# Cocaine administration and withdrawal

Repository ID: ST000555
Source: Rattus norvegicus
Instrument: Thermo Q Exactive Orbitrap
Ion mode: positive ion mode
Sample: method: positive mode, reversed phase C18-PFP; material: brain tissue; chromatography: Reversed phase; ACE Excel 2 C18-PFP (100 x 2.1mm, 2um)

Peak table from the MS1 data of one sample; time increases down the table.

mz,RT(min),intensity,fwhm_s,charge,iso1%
579.3,3.08,3.6e4,2,-,-
628.2,3.08,3.3e4,3,-,-
507.7,3.08,2.9e4,4,-,-
697.2,3.08,2.9e4,6,-,-
965.9,3.08,2.8e4,4,-,-
980.8,3.09,1.3e5,3,-,-
735.5,3.09,1.2e5,2,-,-
578.6,3.09,8.6e4,2,1,25
981.5,3.09,8.1e4,2,1,38
938.6,3.09,6.1e4,4,-,-
750.2,3.09,4.3e4,5,-,-
473.5,3.09,4.1e4,2,-,-
957.6,3.09,4.0e4,3,-,-
332.3,3.09,3.7e4,2,-,-
127.2,3.09,3.1e4,32,-,-
348.3,3.09,1.0e5,2,-,-
741.8,3.09,7.8e4,3,-,-
794.9,3.09,6.4e4,3,-,-
931.3,3.09,5.7e4,2,-,-
638.6,3.09,5.2e4,3,-,-
821.3,3.09,4.4e4,6,-,-
750.7,3.09,4.1e4,8,-,-
459.4,3.09,4.0e4,2,-,-
481.4,3.09,3.7e4,2,-,-
739.0,3.09,3.5e4,4,-,-
872.5,3.09,3.5e4,3,-,-
626.2,3.09,3.4e4,2,-,-
789.7,3.09,3.1e4,9,-,-
599.8,3.09,3.0e4,4,-,-
764.0,3.10,5.9e4,4,1,66
789.2,3.10,4.7e4,4,1,70
860.7,3.10,4.4e4,2,-,-
642.5,3.10,3.0e4,5,-,-
741.2,3.10,2.9e4,5,-,-
791.2,3.10,2.8e4,4,-,-
623.4,3.10,2.8e4,10,-,-
774.6,3.11,1.1e5,3,1,41
621.8,3.11,6.1e4,4,1,58
783.8,3.11,4.9e4,4,-,-
816.0,3.11,4.0e4,6,-,-
